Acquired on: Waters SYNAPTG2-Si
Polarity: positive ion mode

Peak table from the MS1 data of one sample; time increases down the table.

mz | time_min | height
262.210 | 7.60 | 4.2e3
386.561 | 7.60 | 2.5e3
153.091 | 7.60 | 2.5e3
374.238 | 7.60 | 2.4e3
328.617 | 7.60 | 2.4e3
548.724 | 7.60 | 2.2e3
213.110 | 7.60 | 2.0e3
508.035 | 7.60 | 1.6e3
295.117 | 7.60 | 1.6e3
102.970 | 7.60 | 1.5e3
110.008 | 7.60 | 1.5e3
375.158 | 7.60 | 1.4e3
239.127 | 7.60 | 1.3e3
500.100 | 7.60 | 1.3e3
149.023 | 7.60 | 1.3e3
343.141 | 7.60 | 1.3e3
283.111 | 7.60 | 1.3e3
337.124 | 7.60 | 1.2e3
349.071 | 7.62 | 1.2e4
347.573 | 7.62 | 8.0e3
525.195 | 7.62 | 6.0e3
313.249 | 7.62 | 5.4e3
563.151 | 7.62 | 3.5e3
267.118 | 7.62 | 2.9e3
542.973 | 7.62 | 2.8e3
547.178 | 7.62 | 2.6e3
316.209 | 7.62 | 2.0e3
530.128 | 7.62 | 1.4e3
355.580 | 7.62 | 1.2e3
354.579 | 7.62 | 1.2e3
533.037 | 7.63 | 6.3e3
402.236 | 7.63 | 5.0e3
387.164 | 7.63 | 3.5e3
460.689 | 7.63 | 3.2e3
210.196 | 7.63 | 2.5e3
297.127 | 7.63 | 2.3e3
311.090 | 7.63 | 2.1e3
462.293 | 7.63 | 1.9e3
467.202 | 7.63 | 1.8e3
548.049 | 7.63 | 1.6e3
379.093 | 7.63 | 1.5e3
334.068 | 7.63 | 1.5e3
177.091 | 7.63 | 1.3e3
511.532 | 7.63 | 1.2e3
486.016 | 7.63 | 1.2e3
217.106 | 7.65 | 9.4e3
173.079 | 7.65 | 8.9e3
205.089 | 7.65 | 8.1e3
273.073 | 7.65 | 5.6e3
148.038 | 7.65 | 4.2e3
474.214 | 7.65 | 3.3e3
311.145 | 7.65 | 1.5e3
394.745 | 7.65 | 1.3e3
301.144 | 7.65 | 1.2e3
377.252 | 7.67 | 1.1e4
521.945 | 7.67 | 9.4e3
521.778 | 7.67 | 6.9e3
326.094 | 7.67 | 5.0e3
434.227 | 7.67 | 2.3e3
457.833 | 7.67 | 2.1e3
305.802 | 7.67 | 2.1e3
193.084 | 7.67 | 1.8e3
511.282 | 7.67 | 1.5e3
109.064 | 7.67 | 1.4e3
458.035 | 7.67 | 1.4e3
382.187 | 7.67 | 1.4e3
356.080 | 7.67 | 1.3e3
478.086 | 7.67 | 1.2e3
325.096 | 7.68 | 1.1e4
377.313 | 7.68 | 1.0e4
461.100 | 7.68 | 9.5e3
396.120 | 7.68 | 7.8e3
243.089 | 7.68 | 7.5e3
296.084 | 7.68 | 6.5e3
324.598 | 7.68 | 5.0e3
377.547 | 7.68 | 3.8e3
297.082 | 7.68 | 3.3e3
217.055 | 7.68 | 3.2e3
431.063 | 7.68 | 3.2e3
298.634 | 7.68 | 2.7e3
590.798 | 7.68 | 2.3e3
309.082 | 7.68 | 2.0e3
417.545 | 7.68 | 1.6e3
250.025 | 7.68 | 1.6e3
111.080 | 7.68 | 1.5e3
228.563 | 7.68 | 1.4e3
599.145 | 7.68 | 1.2e3
524.600 | 7.70 | 7.7e3
251.127 | 7.70 | 5.1e3
305.081 | 7.70 | 4.2e3
418.266 | 7.70 | 2.3e3
505.594 | 7.70 | 2.0e3
309.130 | 7.70 | 1.7e3
303.583 | 7.70 | 1.7e3
211.133 | 7.70 | 1.2e3
447.030 | 7.70 | 1.2e3
304.082 | 7.72 | 1.0e4
301.127 | 7.72 | 6.3e3
350.291 | 7.72 | 3.8e3
409.107 | 7.72 | 3.5e3
